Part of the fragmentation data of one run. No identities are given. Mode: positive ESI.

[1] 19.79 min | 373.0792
221.1505 <12>
233.1503 <4>
303.2288 <33>
327.2287 <100>

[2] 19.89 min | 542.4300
195.1005 <32>
196.1141 <22>
281.1710 <48>
282.1619 <58>
283.1664 <13>
358.2373 <58>
359.2417 <100>
360.2143 <26>
523.4548 <6>
524.4398 <6>
525.3858 <8>

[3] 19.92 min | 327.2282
133.0189 <11>
135.0998 <7>
177.0899 <8>
187.1499 <5>
211.2296 <8>
215.1260 <7>
239.1749 <5>
243.2324 <6>
245.1690 <10>
250.9738 <31>
253.1322 <8>
267.2255 <8>
271.1071 <52>
281.2570 <17>
283.2427 <8>
284.2761 <6>
285.1609 <17>
291.0050 <7>
299.2356 <21>
308.2269 <8>
309.1843 <100>
310.0157 <8>

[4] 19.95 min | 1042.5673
289.1310 <15>
493.2645 <52>
573.3262 <11>
777.4467 <100>
857.5047 <33>
909.6047 <5>
927.5520 <5>
1025.5807 <6>

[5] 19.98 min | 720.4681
184.0066 <85>
184.8431 <4>
259.1690 <19>
482.3632 <4>
535.4438 <8>
543.2897 <17>
577.5129 <6>
579.5386 <10>
581.5122 <16>
599.4229 <30>
637.4594 <100>
650.4554 <5>
655.4774 <99>
671.5475 <10>
684.5342 <17>
685.4470 <12>
690.5146 <6>
692.2417 <7>
702.3699 <35>
703.3422 <26>

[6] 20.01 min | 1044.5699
289.1766 <12>
290.0519 <10>
291.2026 <4>
493.3243 <19>
494.2210 <43>
495.2221 <19>
573.4105 <6>
574.4228 <11>
575.4107 <8>
777.5208 <17>
778.4042 <61>
779.4347 <100>
858.3095 <11>
859.4932 <44>
911.5518 <10>
929.4477 <9>
1026.6666 <13>
1027.6544 <13>

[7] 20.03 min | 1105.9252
464.5476 <24>
668.4702 <23>
729.5174 <33>
762.4757 <23>
771.2443 <21>
811.5869 <47>
814.6309 <35>
854.6254 <22>
916.5887 <25>
937.6702 <29>
938.3530 <25>
940.7083 <36>
941.5237 <25>
970.3466 <28>
991.3503 <22>
1025.7083 <22>
1042.6704 <63>
1047.6094 <100>
1048.8202 <21>
1050.0599 <49>
1059.7692 <37>
1064.6265 <25>
1067.6097 <24>
1068.7024 <32>
1070.5780 <43>
1087.5502 <41>
1088.2714 <72>
1089.8214 <30>

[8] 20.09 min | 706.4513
183.9892 <87>
185.0790 <6>
521.2998 <27>
559.3707 <11>
565.4428 <5>
577.2433 <100>
632.8775 <6>
633.5184 <7>
670.3553 <6>
671.4152 <5>
688.4197 <36>
689.4957 <16>

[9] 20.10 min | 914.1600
340.0604 <10>
340.9490 <5>
342.0513 <6>
538.1296 <69>
539.1581 <28>
540.1213 <100>
556.1824 <12>
558.1407 <15>
896.9576 <26>

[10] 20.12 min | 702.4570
184.0075 <7>
339.3155 <5>
364.2837 <19>
443.2278 <5>
461.1915 <27>
499.2384 <16>
517.2357 <85>
555.3048 <48>
573.2738 <100>
611.4045 <6>
643.4177 <22>
667.5298 <5>
684.4338 <13>
685.4733 <15>

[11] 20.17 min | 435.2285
305.0982 <4>
323.1110 <18>
361.1743 <24>
379.1715 <100>
417.2635 <14>

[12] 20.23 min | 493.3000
109.1011 <5>
135.0802 <24>
184.0731 <100>
195.1378 <51>
196.1414 <8>
209.1170 <9>
281.1743 <12>
324.1075 <9>
324.2166 <55>
325.1103 <6>
325.2194 <16>
341.2021 <5>
362.1607 <9>
363.1604 <12>
379.1661 <8>
380.1699 <35>
381.1719 <51>
385.3077 <4>
418.2201 <5>
419.2250 <13>
436.2316 <23>
437.2348 <61>
493.2982 <83>

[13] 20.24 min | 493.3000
184.0180 <43>
324.1901 <5>
380.1694 <8>
381.1503 <5>
418.2421 <4>
435.2541 <7>
436.2535 <54>
437.2399 <100>

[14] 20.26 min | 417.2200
119.0468 <11>
120.0419 <7>
129.0224 <20>
157.0595 <7>
164.9985 <6>
288.2854 <11>
297.1025 <10>
305.1253 <5>
311.1525 <6>
315.1992 <19>
329.2091 <9>
335.2541 <9>
343.1860 <4>
347.2218 <8>
361.1478 <100>
375.2048 <5>
389.2309 <73>
399.2416 <36>

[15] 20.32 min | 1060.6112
251.1468 <6>
265.1982 <9>
327.2020 <4>
535.4083 <27>
549.3051 <26>
741.5055 <5>
777.5298 <4>
779.4976 <6>
819.4851 <88>
833.6197 <100>
1042.7460 <10>
1043.6276 <20>

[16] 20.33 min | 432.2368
98.9841 <26>
121.0646 <14>
165.0907 <15>
221.1504 <17>
233.1491 <10>
249.1455 <94>
250.1499 <18>
261.1443 <14>
270.2788 <92>
271.2823 <32>
279.1568 <14>
288.2881 <13>
298.3108 <15>
303.2293 <16>
304.2345 <10>
312.2998 <13>
316.3221 <9>
331.2232 <44>
332.2264 <14>
333.2396 <27>
349.2340 <100>
350.2376 <18>
376.2104 <9>
395.2567 <10>
396.2613 <9>
403.3160 <35>
414.0813 <22>
432.2329 <15>

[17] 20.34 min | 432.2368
270.2744 <11>
273.1721 <14>
278.3011 <4>
288.3211 <5>
289.1042 <41>
312.2993 <5>
318.9995 <4>
320.9667 <7>
322.9213 <6>
331.2447 <6>
349.2494 <23>
350.2826 <7>
361.2204 <9>
362.1690 <5>
375.1943 <5>
376.2345 <10>
387.3098 <5>
397.3166 <5>
403.3179 <7>
404.3817 <5>
413.3603 <10>
414.2742 <41>
415.2336 <100>
423.4614 <4>

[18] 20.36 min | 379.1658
251.0634 <10>
267.0510 <6>
305.0524 <11>
309.0248 <21>
319.1336 <6>
323.0936 <100>
333.1778 <5>
343.2446 <8>
347.1985 <5>
361.1890 <55>

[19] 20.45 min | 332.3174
118.1091 <4>
122.0513 <98>
240.2741 <39>
275.2426 <6>
276.2285 <7>
284.2828 <100>
285.2987 <5>
296.3109 <4>
297.3009 <4>
313.3468 <15>
314.3100 <92>
315.2487 <12>

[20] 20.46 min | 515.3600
133.0857 <15>
146.9814 <13>
165.0909 <19>
221.1538 <9>
255.0659 <9>
256.0679 <9>
270.2783 <11>
274.0787 <10>
277.1816 <12>
311.1277 <20>
312.1308 <33>
315.1768 <20>
316.1832 <14>
326.1834 <11>
329.1373 <36>
330.1413 <53>
367.1898 <13>
368.1937 <45>
382.2467 <8>
385.2002 <39>
386.2039 <100>
424.2532 <10>
441.2574 <23>
442.2667 <61>
444.3510 <28>
456.2841 <11>
459.2681 <12>
497.3220 <10>

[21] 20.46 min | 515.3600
386.2248 <5>
441.3271 <28>
442.3062 <100>
459.3198 <4>
497.4060 <5>
498.3533 <10>

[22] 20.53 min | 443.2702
270.2481 <5>
288.2596 <17>
386.2032 <5>
387.2055 <100>
388.1658 <7>
424.3686 <4>
425.2996 <38>
426.2771 <4>

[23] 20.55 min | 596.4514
237.0708 <5>
281.1347 <22>
337.1921 <100>
338.0974 <4>
414.2665 <25>
578.4087 <9>

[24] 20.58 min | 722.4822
177.0334 <100>
183.9686 <4>
291.2541 <7>
335.2753 <5>
364.3014 <4>
662.4990 <17>
704.4903 <11>
705.5112 <55>

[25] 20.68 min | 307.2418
145.0812 <14>
195.0534 <12>
201.1417 <48>
251.0618 <100>
289.2008 <8>

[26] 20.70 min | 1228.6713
419.2570 <19>
549.3735 <35>
569.3958 <7>
609.4438 <10>
703.3984 <30>
793.4434 <6>
833.5241 <100>
853.5499 <12>
893.6353 <4>
987.5643 <84>
1025.7244 <4>
1077.6893 <8>
1117.6582 <100>

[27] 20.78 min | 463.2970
351.1968 <5>
389.2410 <64>
407.2506 <100>
445.2917 <53>

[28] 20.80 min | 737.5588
184.0682 <11>
263.2700 <32>
453.2930 <10>
472.2753 <8>
477.3967 <13>
527.6256 <14>
552.5134 <9>
555.4271 <11>
601.3966 <12>
602.2664 <8>
613.5427 <8>
625.3503 <12>
639.5772 <38>
655.3393 <8>
663.4275 <9>
677.4593 <10>
681.4318 <17>
691.5765 <18>
693.6794 <16>
694.5289 <10>
701.3978 <31>
702.5235 <18>
707.4791 <25>
710.3687 <10>
719.4630 <94>
720.5580 <57>
729.0982 <11>
737.5615 <100>

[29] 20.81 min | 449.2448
243.0775 <4>
285.1242 <5>
300.1485 <8>
337.1195 <17>
393.1818 <98>
403.1765 <4>
413.3014 <8>
449.2431 <100>

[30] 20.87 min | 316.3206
106.0837 <13>
270.2095 <100>
298.2584 <10>
316.3166 <80>

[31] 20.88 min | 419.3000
107.0861 <6>
135.0799 <25>
143.0700 <11>
144.0723 <6>
147.0801 <100>
148.0836 <48>
203.1426 <76>
204.1462 <80>
221.1507 <8>
229.1224 <12>
230.1252 <22>
244.1400 <7>
251.0469 <14>
259.2053 <9>
260.2084 <27>
271.2048 <13>
272.2083 <36>
285.1834 <14>
286.1876 <41>
299.1999 <11>
300.2034 <54>
303.2285 <13>
307.1081 <19>
328.2706 <24>
330.2480 <12>
345.1517 <7>
356.2643 <18>
363.1688 <40>

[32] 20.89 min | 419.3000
147.0352 <11>
148.0141 <7>
203.1206 <78>
204.1424 <87>
259.1976 <27>
260.1857 <55>
346.2051 <4>
356.2972 <6>
363.1899 <100>
401.3028 <6>

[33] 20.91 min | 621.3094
565.2737 <100>
566.2770 <20>

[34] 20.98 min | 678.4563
177.0029 <100>
183.9980 <16>
291.2545 <5>
660.3956 <4>
661.4386 <23>

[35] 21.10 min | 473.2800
311.1451 <27>
323.1476 <6>
389.2578 <100>
399.2310 <8>
417.2289 <23>
455.2767 <21>

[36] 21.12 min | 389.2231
129.0594 <14>
136.9843 <6>
195.0919 <4>
245.0681 <7>
270.3319 <9>
277.1053 <6>
287.1335 <6>
298.2995 <25>
299.2908 <5>
314.2697 <6>
315.1749 <15>
331.3620 <6>
332.2858 <69>
333.1859 <100>
334.2043 <6>
343.3154 <6>
345.3180 <4>
353.3778 <8>
361.0246 <5>
370.2711 <23>
371.2413 <61>
372.3407 <7>

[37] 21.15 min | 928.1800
340.0051 <10>
341.9921 <6>
552.1310 <65>
553.1297 <27>
554.1321 <100>
570.2034 <11>
572.0844 <16>
667.6243 <19>
668.5100 <7>
909.6740 <4>
910.9264 <28>

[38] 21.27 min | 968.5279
289.2428 <9>
475.3750 <6>
493.3856 <9>
569.3262 <5>
573.4561 <28>
702.7568 <9>
703.4079 <100>
708.6038 <6>
759.5516 <5>
817.5178 <14>
835.5535 <4>
853.6440 <5>
857.4922 <47>
932.4468 <4>
933.6205 <5>
950.8011 <14>
951.6948 <59>

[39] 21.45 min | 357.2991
83.0707 <9>
101.0573 <9>
164.0969 <5>
165.1003 <5>
177.0916 <6>
178.1144 <5>
180.0957 <46>
181.0655 <30>
192.0869 <24>
193.0871 <24>
239.1770 <10>
257.2176 <8>
268.9901 <14>
283.1847 <6>
284.1432 <5>
299.2078 <7>
300.1741 <39>
301.1723 <100>
309.2589 <15>
329.3060 <7>
339.2756 <35>
340.2104 <9>

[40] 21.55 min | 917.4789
657.6119 <4>
835.5669 <5>
847.4727 <100>
861.5367 <5>
873.4650 <8>
899.5597 <23>

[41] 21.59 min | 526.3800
104.1068 <43>
105.1101 <15>
184.0730 <100>
185.0767 <33>
186.0772 <18>
211.0958 <16>
270.2785 <22>
271.2818 <23>
508.3621 <7>

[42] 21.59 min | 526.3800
184.0222 <23>
185.0078 <7>
271.2407 <4>
507.3853 <100>
508.3524 <43>

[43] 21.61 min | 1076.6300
265.1969 <6>
266.1289 <6>
549.4241 <15>
550.3436 <16>
551.3629 <14>
833.7031 <12>
834.5471 <51>
835.5434 <100>
1058.6981 <10>
1059.6570 <11>

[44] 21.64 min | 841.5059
97.9436 <5>
111.0436 <18>
129.0538 <13>
184.0733 <100>
185.0806 <12>
324.2267 <6>
359.2408 <7>
468.3246 <7>
469.3474 <11>
512.0624 <7>
525.1064 <6>
526.7495 <7>
581.4775 <33>
612.4071 <6>
656.5666 <20>

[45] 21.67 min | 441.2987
109.0668 <8>
139.0556 <8>
149.0813 <8>
151.0985 <7>
167.1186 <8>
175.0105 <7>
195.0986 <30>
231.1243 <76>
273.0839 <18>
288.2861 <7>
301.1759 <4>
311.1814 <7>
315.1666 <24>
329.1650 <58>
339.2322 <11>
357.2330 <12>
367.2544 <14>
368.2570 <100>
380.3203 <9>
384.2744 <6>
385.2440 <72>
395.2914 <6>
413.3198 <9>
422.3193 <7>
423.3000 <30>
424.2987 <17>
441.2966 <14>

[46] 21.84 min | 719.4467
478.1384 <5>
488.2615 <22>
516.2455 <13>
534.2078 <17>
544.3258 <100>
600.3955 <19>
656.4515 <9>

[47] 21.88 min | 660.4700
184.0730 <100>
251.1271 <69>
252.1306 <62>
253.1328 <23>
307.1894 <39>
308.1930 <58>
309.1961 <35>
351.2024 <9>
352.2078 <11>
364.2556 <9>
365.2561 <6>
399.1805 <9>
400.1826 <21>
401.1855 <19>
418.1939 <15>
419.1967 <13>
456.2494 <7>
457.2463 <12>
512.3101 <6>
513.3104 <16>

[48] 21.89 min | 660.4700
184.0135 <5>
474.2941 <10>
475.2578 <14>
512.3441 <5>
513.3295 <10>
529.3554 <8>
530.3375 <47>
531.3334 <100>
537.2909 <6>
569.4068 <5>
586.4880 <10>
587.3870 <22>
625.4610 <6>
630.4017 <5>
642.6190 <7>
643.4551 <7>

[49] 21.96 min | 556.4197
197.0333 <4>
241.0594 <5>
270.2469 <24>
297.1095 <100>
374.1952 <11>
538.3209 <4>
539.4196 <7>

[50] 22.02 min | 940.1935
339.9626 <10>
566.1434 <100>
584.1254 <16>
923.1185 <10>

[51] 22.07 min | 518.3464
245.2429 <7>
262.1993 <10>
264.2920 <13>
278.0851 <7>
315.3255 <9>
371.2837 <9>
377.3838 <6>
389.2281 <19>
399.3173 <19>
434.1431 <5>
435.3864 <10>
443.3223 <11>
444.3935 <12>
445.3050 <46>
459.2654 <21>
461.3056 <32>
462.2777 <49>
472.3531 <24>
474.4016 <7>
475.3553 <7>
482.3360 <11>
483.4277 <39>
488.3703 <6>
499.3579 <17>
500.4130 <100>
501.3231 <53>
507.7835 <11>
509.6038 <13>

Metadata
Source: Homo sapiens
MS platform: LTQ Orbitrap Velos
Preparation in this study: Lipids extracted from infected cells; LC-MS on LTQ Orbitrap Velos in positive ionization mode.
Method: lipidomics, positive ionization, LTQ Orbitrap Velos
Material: cells
Dose: MOI 5
Time: 60 h post-infection
Strain: 2B4
Treatment: mock infection
Study: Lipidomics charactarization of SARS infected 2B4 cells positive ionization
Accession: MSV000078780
